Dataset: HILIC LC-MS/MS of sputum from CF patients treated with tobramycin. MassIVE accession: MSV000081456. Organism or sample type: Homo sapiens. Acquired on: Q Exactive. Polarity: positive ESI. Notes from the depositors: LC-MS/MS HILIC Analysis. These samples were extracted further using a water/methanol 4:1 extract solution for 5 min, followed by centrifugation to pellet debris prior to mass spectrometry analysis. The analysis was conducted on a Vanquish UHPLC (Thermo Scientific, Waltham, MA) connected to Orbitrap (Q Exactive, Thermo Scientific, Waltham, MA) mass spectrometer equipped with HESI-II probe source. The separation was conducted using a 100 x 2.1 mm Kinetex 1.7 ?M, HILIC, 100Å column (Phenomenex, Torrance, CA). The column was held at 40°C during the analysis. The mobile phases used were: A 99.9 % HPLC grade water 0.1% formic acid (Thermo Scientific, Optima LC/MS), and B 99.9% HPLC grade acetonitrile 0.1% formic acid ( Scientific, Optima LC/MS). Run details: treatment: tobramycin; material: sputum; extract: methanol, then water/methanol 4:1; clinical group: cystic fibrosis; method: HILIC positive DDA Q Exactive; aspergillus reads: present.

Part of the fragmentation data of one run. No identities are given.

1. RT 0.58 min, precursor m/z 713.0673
<peaks>
342.0446 8
341.0450 2
340.0475 48
338.0500 47
336.0531 15
289.0400 7
287.0436 54
286.0444 4
285.0467 99
283.0497 41
232.0431 8
230.0474 5
181.0376 20
179.0406 100
177.0435 83
90.0608 5
88.0636 11
</peaks>

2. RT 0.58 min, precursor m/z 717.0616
<peaks>
602.5244 2
344.0416 11
342.0446 42
340.0475 53
338.0502 20
291.0362 7
289.0404 47
287.0436 100
285.0465 56
283.0497 9
234.0414 6
232.0430 5
183.9962 2
183.0350 6
181.0376 58
179.0406 100
177.0434 44
90.0608 9
88.0637 11
</peaks>

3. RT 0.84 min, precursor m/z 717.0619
<peaks>
526.3126 6
455.8780 6
420.4117 5
400.0318 5
342.0459 47
340.0491 53
338.0512 12
291.0379 7
289.0418 43
287.0434 100
285.0477 51
265.2729 7
264.2685 24
234.0402 5
232.0432 10
181.0374 62
179.0407 100
177.0440 40
97.9428 5
88.0639 6
</peaks>

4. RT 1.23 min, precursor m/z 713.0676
<peaks>
342.0441 7
340.0478 44
338.0501 50
336.0524 14
289.0412 9
287.0438 56
286.0456 4
285.0466 100
283.0497 37
234.0418 3
232.0441 10
230.0468 5
181.0377 23
180.0377 2
179.0406 94
177.0436 78
90.0608 4
88.0637 10
</peaks>

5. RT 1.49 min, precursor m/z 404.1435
<peaks>
269.1078 4
268.1040 31
137.0459 77
136.0619 100
</peaks>

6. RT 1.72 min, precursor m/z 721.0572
<peaks>
622.4150 6
346.0381 6
344.0416 37
342.0442 50
340.0489 11
291.0381 32
289.0409 88
287.0439 71
285.0468 18
261.9576 5
253.9292 5
183.0349 30
181.0377 100
179.0406 66
177.0431 6
155.0069 5
90.0606 6
</peaks>

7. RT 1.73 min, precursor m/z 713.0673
<peaks>
342.0453 7
340.0476 45
338.0499 54
336.0526 13
289.0395 8
288.0414 3
287.0435 62
286.0435 5
285.0465 100
283.0495 42
234.0412 3
232.0433 8
230.0456 5
196.0679 3
194.0703 2
181.0376 22
179.0406 98
177.0435 89
90.0607 3
88.0637 13
</peaks>

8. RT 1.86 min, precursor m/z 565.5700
<peaks>
565.5722 6
327.3378 23
311.3151 17
310.3083 100
309.3250 32
299.3060 10
283.2834 19
282.2780 100
281.2954 33
137.0460 7
86.9734 4
</peaks>

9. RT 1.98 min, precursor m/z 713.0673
<peaks>
342.0446 10
340.0476 44
339.0477 3
338.0498 57
336.0532 17
289.0416 6
287.0436 56
286.0452 3
285.0465 99
284.0469 2
283.0496 40
234.0413 3
232.0438 8
230.0457 5
196.0672 3
181.0377 21
179.0406 100
178.0396 2
177.0435 89
90.0608 3
88.0636 13
</peaks>

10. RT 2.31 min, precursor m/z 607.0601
<peaks>
393.0485 7
382.2957 4
342.0467 17
340.0483 47
338.0496 39
336.0550 6
289.0418 20
287.0432 51
285.0469 66
283.0499 27
232.0441 7
230.0461 4
181.0378 33
179.0406 100
177.0435 72
144.8617 3
137.0470 4
92.9185 3
90.0606 4
88.0638 26
</peaks>

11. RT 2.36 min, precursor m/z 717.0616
<peaks>
344.0416 10
342.0446 39
340.0477 49
338.0504 18
291.0374 5
289.0406 51
288.0433 3
287.0437 95
285.0466 59
283.0501 10
234.0407 8
232.0436 7
196.0673 2
183.0344 6
181.0376 55
179.0406 100
177.0435 39
90.0606 6
88.0637 9
</peaks>

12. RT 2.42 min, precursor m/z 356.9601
<peaks>
303.9554 5
286.9913 19
285.9900 100
268.0243 18
267.9826 4
250.0150 6
242.0908 3
</peaks>
